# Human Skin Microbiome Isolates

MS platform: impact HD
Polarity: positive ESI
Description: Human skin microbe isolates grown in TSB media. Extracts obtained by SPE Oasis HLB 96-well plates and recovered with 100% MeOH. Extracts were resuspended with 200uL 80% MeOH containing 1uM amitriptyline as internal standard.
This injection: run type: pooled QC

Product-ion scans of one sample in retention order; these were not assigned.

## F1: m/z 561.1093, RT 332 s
mz | rel. int. (%)
343.2168 | 2.6
559.1361 | 3.2
559.5092 | 2.2
561.1089 | 100.0

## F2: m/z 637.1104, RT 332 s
mz | rel. int. (%)
214.9490 | 3.4
229.1711 | 3.2
637.1091 | 100.0

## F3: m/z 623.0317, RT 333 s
mz | rel. int. (%)
269.9233 | 6.0
287.9356 | 6.0
289.9306 | 7.2
290.9155 | 5.2
291.9263 | 4.8
329.9462 | 5.4
331.9434 | 15.6
351.9524 | 9.7
353.9470 | 5.4
373.9568 | 6.0
393.9626 | 24.8
395.9627 | 5.2
413.9706 | 17.1
415.9658 | 13.4
455.9825 | 19.8
457.9812 | 6.9
475.9891 | 25.2
477.9844 | 40.5
540.0041 | 100.0
541.0076 | 9.2
558.0153 | 34.1
623.0316 | 93.5

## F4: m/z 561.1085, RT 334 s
mz | rel. int. (%)
104.9631 | 2.0
223.0475 | 2.6
519.2630 | 2.0
559.1331 | 5.2
559.2859 | 2.0
561.1104 | 100.0

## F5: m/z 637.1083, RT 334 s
mz | rel. int. (%)
214.9514 | 2.9
357.0576 | 3.1
635.1340 | 3.0
637.1093 | 100.0

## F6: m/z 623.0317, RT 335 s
mz | rel. int. (%)
269.9229 | 6.4
287.9358 | 5.2
289.9313 | 10.2
291.9265 | 4.8
329.9488 | 5.8
331.9437 | 13.6
349.9569 | 4.6
351.9505 | 10.9
353.9463 | 5.2
373.9542 | 5.7
393.9647 | 27.1
395.9589 | 5.2
413.9698 | 14.4
415.9671 | 16.2
455.9825 | 24.2
457.9781 | 7.3
475.9885 | 25.6
477.9854 | 38.6
540.0034 | 100.0
541.0067 | 10.8
558.0154 | 37.0
623.0320 | 94.4

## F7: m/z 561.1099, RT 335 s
mz | rel. int. (%)
411.0891 | 4.7
519.2510 | 5.1
520.2618 | 2.1
559.1291 | 6.7
561.1091 | 100.0

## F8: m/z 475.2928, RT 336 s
mz | rel. int. (%)
251.0319 | 100.0
252.0339 | 13.5
307.0975 | 93.1
308.1035 | 15.5
363.1632 | 61.4
364.1644 | 12.8
473.3413 | 9.4

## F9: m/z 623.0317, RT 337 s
mz | rel. int. (%)
269.9242 | 6.1
289.9319 | 8.3
290.9172 | 4.9
291.9260 | 5.0
311.9377 | 4.7
329.9485 | 5.8
331.9445 | 14.4
333.9373 | 4.7
351.9510 | 10.1
373.9566 | 5.7
393.9630 | 26.1
395.9598 | 5.4
413.9715 | 17.8
415.9653 | 15.5
455.9832 | 20.6
457.9810 | 7.3
475.9896 | 29.1
477.9852 | 39.6
540.0037 | 100.0
541.0059 | 12.3
558.0154 | 32.8
623.0312 | 88.3

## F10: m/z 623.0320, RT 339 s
mz | rel. int. (%)
269.9244 | 4.7
287.9345 | 4.6
289.9308 | 7.3
290.9138 | 4.1
311.9379 | 4.7
329.9471 | 4.4
331.9429 | 12.3
351.9502 | 8.4
353.9474 | 5.3
373.9573 | 5.7
393.9644 | 27.0
413.9711 | 14.2
415.9660 | 13.8
455.9832 | 17.4
457.9786 | 5.9
475.9890 | 21.4
477.9847 | 37.0
540.0032 | 100.0
541.0046 | 10.5
558.0148 | 29.4
623.0318 | 91.7

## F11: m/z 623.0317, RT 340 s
mz | rel. int. (%)
287.9348 | 4.9
289.9311 | 6.5
290.9163 | 4.6
291.9254 | 4.4
311.9356 | 5.0
331.9425 | 10.5
351.9501 | 7.1
353.9459 | 5.6
393.9641 | 22.9
413.9706 | 15.9
415.9661 | 14.6
455.9828 | 19.4
457.9766 | 7.1
475.9890 | 23.3
477.9850 | 40.6
540.0035 | 100.0
541.0067 | 11.6
558.0154 | 31.5
623.0316 | 98.8

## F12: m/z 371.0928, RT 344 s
mz | rel. int. (%)
73.0143 | 43.5
91.0270 | 10.3
149.0214 | 8.6
167.0324 | 9.4
169.0139 | 7.3
250.9556 | 5.4
266.9849 | 49.0
267.9886 | 9.9
268.9647 | 34.6
269.9674 | 8.4
270.9601 | 5.9
281.0349 | 14.3
283.0163 | 18.6
284.9967 | 100.0
285.9985 | 21.2
286.9945 | 13.6
299.0502 | 43.1
300.0515 | 12.0
303.0068 | 8.7
355.0590 | 5.9
369.4174 | 6.8

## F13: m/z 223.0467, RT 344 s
mz | rel. int. (%)
132.9870 | 5.4
150.9993 | 5.8
162.9472 | 6.4
169.0158 | 8.9
178.9410 | 5.6
190.9812 | 71.3
191.9837 | 5.9
192.9820 | 6.5
196.9574 | 4.1
207.0137 | 73.1
208.0155 | 12.5
208.9929 | 100.0
209.9936 | 11.7
210.9914 | 9.3
214.9697 | 4.6

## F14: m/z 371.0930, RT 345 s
mz | rel. int. (%)
73.0142 | 24.2
91.0267 | 10.4
149.0206 | 7.7
167.0342 | 10.1
225.0248 | 5.5
250.9536 | 6.4
265.0051 | 6.0
266.9848 | 54.1
267.9880 | 8.6
268.9652 | 35.3
269.9668 | 7.1
270.9617 | 4.6
281.0379 | 15.4
283.0207 | 18.8
284.9968 | 100.0
285.9971 | 16.5
286.9944 | 19.8
299.0501 | 35.3
300.0497 | 7.7
301.0475 | 4.9
303.0088 | 7.7
355.0628 | 5.1

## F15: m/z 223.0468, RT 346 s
mz | rel. int. (%)
73.0133 | 5.1
132.9874 | 4.0
151.0013 | 10.9
169.0135 | 6.9
190.9816 | 71.8
191.9817 | 10.2
192.9796 | 6.7
196.9551 | 6.4
207.0144 | 70.6
208.0148 | 8.6
208.9941 | 100.0
209.9935 | 12.6
210.9922 | 7.3

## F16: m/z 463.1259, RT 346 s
mz | rel. int. (%)
149.0215 | 8.4
167.0342 | 6.4
207.0144 | 25.0
208.0149 | 5.6
223.0469 | 57.1
224.0473 | 12.6
225.0266 | 95.8
226.0271 | 21.3
227.0228 | 11.0
265.0064 | 4.2
266.9859 | 8.4
281.0384 | 41.3
282.0389 | 11.2
283.0216 | 10.4
284.9978 | 15.9
285.9974 | 4.2
297.0700 | 4.6
299.0499 | 100.0
300.0507 | 29.2
301.0478 | 13.9
355.0605 | 9.0

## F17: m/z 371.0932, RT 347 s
mz | rel. int. (%)
73.0141 | 26.2
91.0273 | 10.0
149.0218 | 10.8
167.0336 | 11.5
169.0114 | 5.1
225.0271 | 5.7
250.9538 | 6.9
265.0077 | 5.2
266.9849 | 48.3
267.9850 | 9.5
268.9661 | 36.9
269.9635 | 6.8
281.0385 | 16.3
283.0192 | 13.4
284.9973 | 100.0
285.9972 | 20.1
286.9944 | 14.5
299.0486 | 38.0
300.0499 | 8.9
301.0465 | 5.8
303.0059 | 7.0
355.0613 | 4.6

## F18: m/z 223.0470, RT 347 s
mz | rel. int. (%)
73.0139 | 5.8
132.9891 | 4.0
151.0030 | 6.5
169.0134 | 9.0
178.9440 | 5.1
190.9814 | 69.1
191.9821 | 8.8
196.9547 | 6.0
207.0144 | 55.3
208.0155 | 10.4
208.9940 | 100.0
209.9931 | 11.2
210.9914 | 7.5

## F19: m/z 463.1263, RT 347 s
mz | rel. int. (%)
73.0140 | 4.2
149.0213 | 7.8
167.0340 | 7.1
207.0143 | 26.5
208.0151 | 5.9
223.0469 | 57.5
224.0477 | 12.2
225.0266 | 97.6
226.0270 | 21.8
227.0229 | 10.2
265.0062 | 4.3
266.9856 | 8.1
281.0381 | 38.9
282.0387 | 11.0
283.0203 | 11.1
284.9976 | 16.2
285.9980 | 4.3
297.0703 | 4.2
299.0499 | 100.0
300.0504 | 29.0
301.0476 | 14.3
355.0607 | 8.8

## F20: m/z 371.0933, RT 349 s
mz | rel. int. (%)
73.0139 | 32.6
149.0217 | 8.7
151.0019 | 11.9
169.0148 | 5.9
250.9561 | 6.3
265.0054 | 8.7
266.9834 | 59.9
267.9866 | 9.2
268.9679 | 42.7
269.9648 | 13.4
270.9625 | 7.9
281.0391 | 10.7
282.0341 | 6.4
283.0133 | 10.4
284.0209 | 7.0
284.9971 | 100.0
285.9971 | 27.1
286.9942 | 15.2
299.0491 | 38.9
300.0535 | 13.0
303.0143 | 9.7
355.0625 | 8.5

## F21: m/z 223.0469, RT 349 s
mz | rel. int. (%)
162.9479 | 5.5
169.0152 | 5.5
170.9902 | 4.4
180.9601 | 4.2
190.9816 | 66.0
191.9831 | 5.6
196.9552 | 16.0
207.0150 | 56.1
208.0127 | 7.9
208.9935 | 100.0
209.9955 | 11.5
210.9920 | 11.1
214.9702 | 4.7

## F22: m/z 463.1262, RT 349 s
mz | rel. int. (%)
149.0220 | 7.9
167.0340 | 6.1
207.0146 | 24.9
208.0157 | 4.9
223.0470 | 49.8
224.0483 | 12.3
225.0266 | 100.0
226.0269 | 18.9
227.0225 | 10.5
266.9848 | 7.8
281.0386 | 32.9
282.0388 | 11.3
283.0208 | 9.4
284.9976 | 14.4
285.9972 | 4.7
299.0499 | 91.7
300.0502 | 29.7
301.0482 | 14.4
355.0598 | 7.4

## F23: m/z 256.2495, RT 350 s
mz | rel. int. (%)
88.0452 | 10.0
102.0625 | 10.3
116.0793 | 3.5
130.0966 | 4.0
256.2486 | 100.0

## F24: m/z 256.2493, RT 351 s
mz | rel. int. (%)
69.0362 | 2.9
74.0266 | 5.1
83.0523 | 3.9
88.0454 | 16.1
95.0569 | 2.9
102.0636 | 13.4
116.0777 | 6.3
130.1013 | 4.2
144.1146 | 3.8
256.2494 | 100.0

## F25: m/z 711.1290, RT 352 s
mz | rel. int. (%)
214.9496 | 2.3
519.2617 | 2.5
711.1285 | 100.0

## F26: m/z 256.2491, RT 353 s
mz | rel. int. (%)
74.0274 | 3.6
83.0527 | 5.8
88.0453 | 8.6
96.0520 | 3.3
102.0618 | 11.2
103.0697 | 3.1
104.9614 | 5.3
116.0791 | 7.9
172.1507 | 3.2
256.2489 | 100.0

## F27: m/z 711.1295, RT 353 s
mz | rel. int. (%)
519.2490 | 2.5
709.1516 | 1.4
711.1280 | 100.0

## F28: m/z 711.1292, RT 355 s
mz | rel. int. (%)
309.1178 | 2.1
519.2585 | 3.5
711.1277 | 100.0

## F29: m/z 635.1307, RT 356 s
mz | rel. int. (%)
128.9280 | 1.1
299.0464 | 1.1
300.0513 | 1.2
304.2522 | 1.8
353.2573 | 11.7
354.2578 | 2.1
355.0656 | 1.0
357.0531 | 1.3
485.1050 | 1.5
633.1536 | 4.3
633.4551 | 3.6
635.1288 | 100.0

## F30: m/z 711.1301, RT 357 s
mz | rel. int. (%)
359.0221 | 2.7
519.2625 | 2.4
709.1447 | 2.3
711.1288 | 100.0

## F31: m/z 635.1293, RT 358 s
mz | rel. int. (%)
209.0150 | 0.8
223.0443 | 0.9
225.0307 | 0.7
286.0011 | 0.7
301.0481 | 0.8
304.2469 | 1.5
353.2588 | 3.1
355.0598 | 0.9
485.1078 | 1.1
519.2476 | 0.7
633.1507 | 3.7
633.4557 | 7.3
635.1291 | 100.0

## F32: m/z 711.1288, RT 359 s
mz | rel. int. (%)
121.0014 | 1.8
675.0991 | 1.5
693.1094 | 1.9
694.1125 | 2.0
711.1301 | 100.0

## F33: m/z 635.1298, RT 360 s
mz | rel. int. (%)
214.9518 | 0.9
225.0209 | 0.8
228.9674 | 1.1
357.0707 | 1.2
485.1083 | 0.8
617.1208 | 1.5
633.1407 | 3.0
633.4526 | 5.6
635.1298 | 100.0

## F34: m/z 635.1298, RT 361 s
mz | rel. int. (%)
104.9629 | 2.2
357.0609 | 2.9
363.2853 | 1.8
485.1105 | 3.7
486.1111 | 2.0
617.1182 | 2.4
633.1489 | 4.6
633.4537 | 9.8
635.1287 | 100.0

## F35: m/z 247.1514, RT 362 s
mz | rel. int. (%)
103.0255 | 5.2
107.0325 | 13.1
120.0534 | 14.4
124.0612 | 100.0
125.0652 | 5.8
148.0637 | 40.4
154.0526 | 6.6

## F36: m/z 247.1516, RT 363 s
mz | rel. int. (%)
103.0263 | 4.0
107.0320 | 8.9
120.0540 | 5.3
124.0610 | 100.0
125.0659 | 8.1
148.0628 | 28.2
154.0500 | 5.1
165.0929 | 10.4

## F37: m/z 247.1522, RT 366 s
mz | rel. int. (%)
83.0294 | 11.2
107.0318 | 9.5
120.0561 | 6.3
124.0611 | 100.0
148.0632 | 17.9
154.0511 | 7.2
165.0912 | 9.5

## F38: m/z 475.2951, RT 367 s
mz | rel. int. (%)
104.9641 | 7.5
128.9268 | 6.3
174.9949 | 5.5
251.0319 | 88.8
252.0355 | 21.5
307.0967 | 100.0
308.1061 | 15.2
363.1634 | 61.9
364.1678 | 25.3
419.2311 | 5.6
473.3718 | 5.2

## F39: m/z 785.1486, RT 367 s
mz | rel. int. (%)
172.9613 | 7.0
559.1350 | 5.3
562.1307 | 4.2
785.1481 | 100.0

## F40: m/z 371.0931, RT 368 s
mz | rel. int. (%)
73.0143 | 20.2
91.0279 | 5.9
149.0214 | 14.0
167.0342 | 10.1
225.0251 | 4.6
250.9536 | 5.0
265.0070 | 6.1
266.9853 | 51.6
267.9854 | 7.6
268.9655 | 30.1
269.9670 | 6.3
281.0382 | 12.8
283.0171 | 16.5
284.9968 | 100.0
285.9987 | 18.8
286.9935 | 16.1
299.0501 | 40.2
300.0518 | 7.0
301.0465 | 7.1
303.0079 | 7.8

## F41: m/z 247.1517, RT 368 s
mz | rel. int. (%)
98.0325 | 5.3
103.0254 | 4.6
107.0320 | 16.1
120.0538 | 11.0
124.0609 | 100.0
148.0637 | 20.6
154.0441 | 4.1
165.0913 | 14.9

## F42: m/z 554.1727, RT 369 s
mz | rel. int. (%)
73.0138 | 9.4
207.0145 | 13.8
223.0468 | 87.9
224.0480 | 22.4
225.0265 | 62.5
226.0267 | 13.9
227.0224 | 9.6
266.9855 | 22.4
267.9863 | 6.6
281.0379 | 24.8
282.0385 | 7.9
284.9971 | 57.2
285.9973 | 18.5
286.9963 | 8.1
299.0499 | 83.0
300.0505 | 19.7
301.0474 | 10.9
355.0607 | 100.0
356.0620 | 34.0
357.0585 | 20.0
359.0188 | 6.4
371.0925 | 12.7

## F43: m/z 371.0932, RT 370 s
mz | rel. int. (%)
73.0142 | 24.0
91.0274 | 6.4
149.0216 | 11.1
167.0339 | 11.3
169.0139 | 5.0
225.0256 | 5.0
250.9533 | 6.2
265.0064 | 6.1
266.9853 | 51.8
267.9853 | 11.1
268.9657 | 35.1
269.9647 | 8.4
270.9621 | 4.9
281.0383 | 15.5
283.0179 | 16.0
284.9971 | 100.0
285.9975 | 20.4
286.9943 | 12.7
299.0502 | 42.5
300.0517 | 10.2
303.0091 | 7.6
355.0600 | 7.0

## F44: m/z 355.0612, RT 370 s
mz | rel. int. (%)
73.0144 | 17.7
91.0272 | 9.9
250.9537 | 5.6
266.9866 | 52.2
267.9851 | 13.3
268.9657 | 37.7
269.9647 | 7.6
270.9576 | 6.9
284.9968 | 100.0
285.9975 | 20.0
286.9940 | 17.4
303.0096 | 10.1
355.0604 | 8.0

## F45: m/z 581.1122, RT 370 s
mz | rel. int. (%)
136.9762 | 15.7
147.0423 | 10.7
149.0209 | 39.6
167.0334 | 33.2
211.0021 | 21.2
225.0266 | 11.8
239.0804 | 12.5
281.0384 | 41.5
299.0497 | 100.0
300.0533 | 20.2
301.0479 | 16.3
344.9668 | 27.9
345.9647 | 11.7
359.0183 | 17.2
359.0448 | 14.1
415.0299 | 23.1
467.0964 | 27.9
468.0966 | 11.0
541.1183 | 81.8
542.1189 | 51.8
543.1152 | 26.0
544.1215 | 12.0

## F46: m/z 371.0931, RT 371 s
mz | rel. int. (%)
73.0141 | 21.7
91.0272 | 6.4
149.0219 | 11.0
167.0337 | 8.8
169.0135 | 4.7
225.0264 | 5.8
250.9527 | 6.9
265.0059 | 6.2
266.9856 | 51.8
267.9855 | 9.4
268.9658 | 34.4
269.9646 | 6.9
281.0385 | 16.1
283.0180 | 15.9
284.9970 | 100.0
285.9977 | 19.8
286.9946 | 13.1
299.0496 | 40.4
300.0499 | 9.0
301.0475 | 4.8
303.0084 | 7.2
355.0606 | 5.3

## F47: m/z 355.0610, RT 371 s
mz | rel. int. (%)
73.0141 | 24.0
91.0278 | 6.8
250.9530 | 4.1
266.9854 | 43.0
267.9862 | 5.8
268.9663 | 30.2
269.9693 | 4.7
270.9635 | 6.9
284.9975 | 100.0
285.9983 | 17.6
286.9948 | 12.0
303.0072 | 8.4
355.0602 | 5.6

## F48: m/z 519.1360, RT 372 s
mz | rel. int. (%)
73.0137 | 6.9
147.0421 | 13.5
149.0215 | 34.6
150.0217 | 5.0
167.0340 | 27.9
168.0344 | 4.6
221.0671 | 6.3
225.0268 | 11.8
239.0802 | 9.0
281.0381 | 35.9
282.0378 | 10.9
283.0198 | 12.7
299.0497 | 100.0
300.0504 | 26.1
301.0485 | 14.1
326.9554 | 10.4
344.9672 | 28.8
345.9663 | 9.2
346.9651 | 4.9
359.0197 | 8.9
360.0180 | 4.6
415.0307 | 6.5

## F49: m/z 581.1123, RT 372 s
mz | rel. int. (%)
73.0138 | 10.5
136.9756 | 20.9
147.0422 | 16.9
149.0216 | 32.3
167.0333 | 31.4
211.0008 | 18.8
225.0265 | 9.9
239.0780 | 13.5
281.0378 | 39.5
282.0393 | 10.4
299.0505 | 100.0
300.0506 | 24.5
301.0475 | 17.5
344.9667 | 27.2
359.0205 | 16.8
359.0439 | 14.0
415.0335 | 18.3
467.0948 | 21.8
468.0969 | 13.0
541.1170 | 76.1
542.1188 | 39.2
543.1182 | 23.9

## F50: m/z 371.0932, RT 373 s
mz | rel. int. (%)
73.0142 | 26.7
91.0272 | 7.1
149.0214 | 10.0
151.0014 | 4.1
167.0335 | 9.4
225.0262 | 5.5
250.9526 | 5.9
265.0056 | 6.2
266.9853 | 50.6
267.9850 | 10.4
268.9659 | 30.5
269.9662 | 6.9
281.0381 | 16.0
283.0182 | 13.6
284.9970 | 100.0
285.9971 | 19.0
286.9951 | 11.7
299.0500 | 40.0
300.0508 | 8.6
301.0476 | 5.8
303.0080 | 7.2
355.0604 | 4.7

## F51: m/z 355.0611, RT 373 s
mz | rel. int. (%)
73.0140 | 24.6
250.9534 | 6.4
266.9858 | 48.2
267.9828 | 7.3
268.9654 | 34.5
269.9633 | 8.8
270.9639 | 4.5
284.9965 | 100.0
285.9973 | 21.4
286.9950 | 13.3
303.0071 | 5.9

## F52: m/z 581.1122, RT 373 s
mz | rel. int. (%)
136.9750 | 28.0
147.0428 | 15.5
149.0203 | 30.2
167.0342 | 40.5
211.0013 | 18.2
223.0466 | 11.5
225.0248 | 14.2
239.0786 | 11.4
281.0379 | 43.5
285.0253 | 16.1
299.0508 | 96.8
300.0506 | 22.2
301.0478 | 16.8
301.1995 | 16.6
344.9677 | 31.2
359.0490 | 13.2
415.0285 | 13.3
467.0970 | 25.0
468.0983 | 19.8
541.1203 | 100.0
542.1148 | 38.7
543.1169 | 35.6

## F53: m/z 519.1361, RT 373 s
mz | rel. int. (%)
73.0142 | 10.4
147.0421 | 16.3
149.0216 | 32.9
167.0343 | 36.6
221.0679 | 7.0
223.0470 | 6.6
225.0275 | 14.6
239.0810 | 10.2
265.0060 | 6.2
281.0380 | 37.1
282.0374 | 11.8
283.0219 | 12.1
285.0093 | 5.1
299.0494 | 100.0
300.0509 | 31.0
301.0461 | 18.6
326.9581 | 7.5
344.9675 | 29.9
345.9676 | 7.6
359.0174 | 8.2
415.0309 | 5.9
516.3911 | 5.8

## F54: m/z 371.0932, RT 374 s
mz | rel. int. (%)
73.0135 | 23.3
91.0278 | 7.1
149.0204 | 8.1
167.0332 | 10.5
169.0127 | 6.9
225.0257 | 6.6
250.9537 | 5.8
266.9849 | 49.7
267.9840 | 9.0
268.9660 | 40.3
269.9624 | 6.4
281.0371 | 20.1
283.0152 | 14.9
284.9969 | 100.0
285.9965 | 21.2
286.9939 | 13.6
299.0502 | 38.4
300.0483 | 9.4
301.0451 | 5.5
301.1996 | 4.9
303.0090 | 9.0

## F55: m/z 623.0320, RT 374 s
mz | rel. int. (%)
269.9231 | 5.1
289.9310 | 8.1
291.9250 | 4.4
311.9363 | 4.4
331.9437 | 12.1
351.9522 | 7.5
353.9470 | 5.0
393.9643 | 24.4
395.9587 | 6.0
413.9691 | 14.5
415.9662 | 14.2
455.9817 | 18.7
457.9812 | 7.4
475.9883 | 21.9
477.9848 | 41.8
478.9820 | 4.4
540.0031 | 100.0
541.0063 | 10.7
558.0149 | 37.5
559.0219 | 5.0
559.1290 | 11.9
623.0316 | 88.8

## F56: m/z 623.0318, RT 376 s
mz | rel. int. (%)
274.9176 | 5.5
287.9355 | 6.4
289.9309 | 7.2
290.9145 | 6.2
291.9250 | 4.7
311.9367 | 5.1
331.9446 | 17.4
351.9518 | 11.8
353.9481 | 7.6
393.9635 | 25.9
395.9574 | 5.4
413.9694 | 14.1
415.9657 | 13.9
455.9821 | 18.3
457.9758 | 6.5
475.9882 | 23.0
477.9848 | 41.2
540.0031 | 98.6
541.0072 | 10.2
558.0157 | 36.8
559.1305 | 5.0
623.0319 | 100.0

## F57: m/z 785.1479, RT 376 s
mz | rel. int. (%)
200.9377 | 1.8
214.9512 | 3.4
417.0342 | 2.1
785.1498 | 100.0

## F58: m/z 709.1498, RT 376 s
mz | rel. int. (%)
214.9466 | 1.9
223.0474 | 2.0
301.2044 | 1.1
559.1312 | 4.9
560.1338 | 3.1
707.1673 | 2.6
707.4572 | 1.8
709.1505 | 100.0

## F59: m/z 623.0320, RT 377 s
mz | rel. int. (%)
125.9657 | 5.8
269.9243 | 4.6
274.9198 | 4.7
289.9314 | 8.6
290.9139 | 6.4
291.9244 | 5.0
331.9427 | 14.2
333.9415 | 4.4
351.9529 | 9.5
353.9465 | 4.5
393.9638 | 25.4
413.9704 | 17.6
415.9656 | 13.6
455.9813 | 20.8
457.9798 | 7.4
475.9897 | 24.0
477.9852 | 36.6
478.9811 | 4.8
540.0037 | 100.0
541.0072 | 8.8
558.0153 | 34.3
623.0314 | 85.4

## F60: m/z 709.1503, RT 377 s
mz | rel. int. (%)
200.9297 | 0.7
214.9491 | 1.7
224.0448 | 0.7
225.0403 | 0.8
226.0300 | 0.7
299.0538 | 2.0
355.0585 | 1.3
357.0649 | 1.7
431.0911 | 0.8
559.1241 | 3.7
560.1296 | 1.2
561.1209 | 0.7
663.4462 | 0.7
707.1773 | 2.6
709.1496 | 100.0
